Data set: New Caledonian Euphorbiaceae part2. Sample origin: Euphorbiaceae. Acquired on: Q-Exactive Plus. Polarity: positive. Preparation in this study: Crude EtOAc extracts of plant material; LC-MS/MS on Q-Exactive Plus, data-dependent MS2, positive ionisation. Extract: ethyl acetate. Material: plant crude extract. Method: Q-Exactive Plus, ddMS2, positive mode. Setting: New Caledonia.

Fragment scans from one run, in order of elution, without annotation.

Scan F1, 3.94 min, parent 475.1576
68.086	1.1
81.018	1.2
165.091	1.2
180.831	1.1
475.157	100.0

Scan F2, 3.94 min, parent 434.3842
58.066	29.2
88.076	100.0
95.086	6.3
102.092	13.0
368.352	5.3
416.374	14.8
434.384	14.6

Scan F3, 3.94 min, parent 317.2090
55.055	7.1
55.064	6.2
61.011	9.1
84.960	6.4
107.086	7.5
112.114	5.4
118.140	6.6
121.101	6.2
168.202	6.8
185.132	5.8
222.818	6.7
286.020	6.0
294.952	6.4
317.208	100.0

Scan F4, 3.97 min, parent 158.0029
55.935	17.3
74.938	5.8
78.997	20.3
90.948	4.1
95.049	4.3
97.008	27.5
102.092	10.1
106.992	100.0
107.951	3.6
115.964	14.4
117.960	8.2
125.002	88.9
128.951	24.6
135.945	10.6
146.961	5.9
153.956	3.4

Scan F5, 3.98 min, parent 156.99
53.940	3.3
72.938	3.4
74.938	24.5
78.997	19.0
92.948	9.0
97.008	32.7
102.092	6.0
106.992	97.9
113.964	3.3
115.964	80.3
125.002	100.0
126.955	5.1
133.974	13.7

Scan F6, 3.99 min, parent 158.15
55.935	22.9
72.938	3.9
76.933	3.7
78.997	17.4
88.969	3.5
90.948	5.2
95.049	3.5
97.008	29.6
102.092	8.9
106.992	92.3
107.951	4.3
117.960	9.9
125.002	100.0
128.951	27.7
135.945	13.2
146.961	7.8
153.956	4.8
158.154	20.2

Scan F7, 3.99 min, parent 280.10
65.037	11.3
67.054	2.9
81.070	10.3
95.086	4.1
149.023	29.8
150.026	3.7
201.046	30.3
202.049	3.4
219.057	94.6
220.060	18.3
234.951	6.6
280.096	100.0

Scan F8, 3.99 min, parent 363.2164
55.018	6.3
55.055	45.5
57.034	100.0
67.055	48.7
69.034	5.9
69.070	14.8
79.055	54.4
81.070	36.1
83.086	20.9
91.055	31.2
93.070	25.5
95.049	6.2
97.101	51.8
105.070	8.0
107.049	28.5
107.086	41.4
109.065	11.5
109.101	23.7
117.070	19.0
119.086	16.8
121.065	6.5
125.096	26.0
131.086	7.7
135.080	43.1
137.096	6.9
145.101	7.0
147.080	6.4
153.091	21.9
157.101	4.6
159.080	24.0
163.075	13.3
163.112	5.3
187.147	7.4
215.143	4.8
271.168	7.0
289.179	30.2

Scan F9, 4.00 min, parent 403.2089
156.039	9.7
169.046	4.8
403.204	100.0

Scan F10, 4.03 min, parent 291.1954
55.019	18.5
55.055	31.8
57.034	28.7
67.055	32.7
69.070	18.5
79.055	40.9
81.070	73.8
83.086	25.5
91.055	25.8
93.070	37.6
95.050	19.0
95.086	24.1
97.102	36.2
105.070	36.9
107.086	41.5
109.065	42.6
109.101	14.4
117.070	41.6
119.086	88.4
121.065	34.5
121.101	20.2
125.096	24.8
129.070	16.5
131.086	39.5
133.101	17.6
135.081	100.0
143.086	22.4
145.101	55.8
147.080	61.1
149.096	24.8
157.101	16.8
159.117	20.6
161.096	29.1
249.148	19.7
273.185	31.7
291.195	23.9

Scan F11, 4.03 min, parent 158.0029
55.935	17.1
74.938	5.9
76.933	3.3
78.998	20.5
88.969	3.2
90.948	3.9
97.008	26.5
102.092	7.9
106.992	100.0
107.951	3.4
115.964	16.9
117.960	8.6
125.003	85.9
128.951	23.1
135.945	10.9
146.961	6.1
153.956	3.0

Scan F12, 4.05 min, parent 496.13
63.961	19.1
63.965	100.0
120.876	5.9
162.207	5.7
165.964	6.5
261.818	6.0
354.663	6.5
454.863	6.3
471.549	7.4
472.464	6.5
485.380	6.5
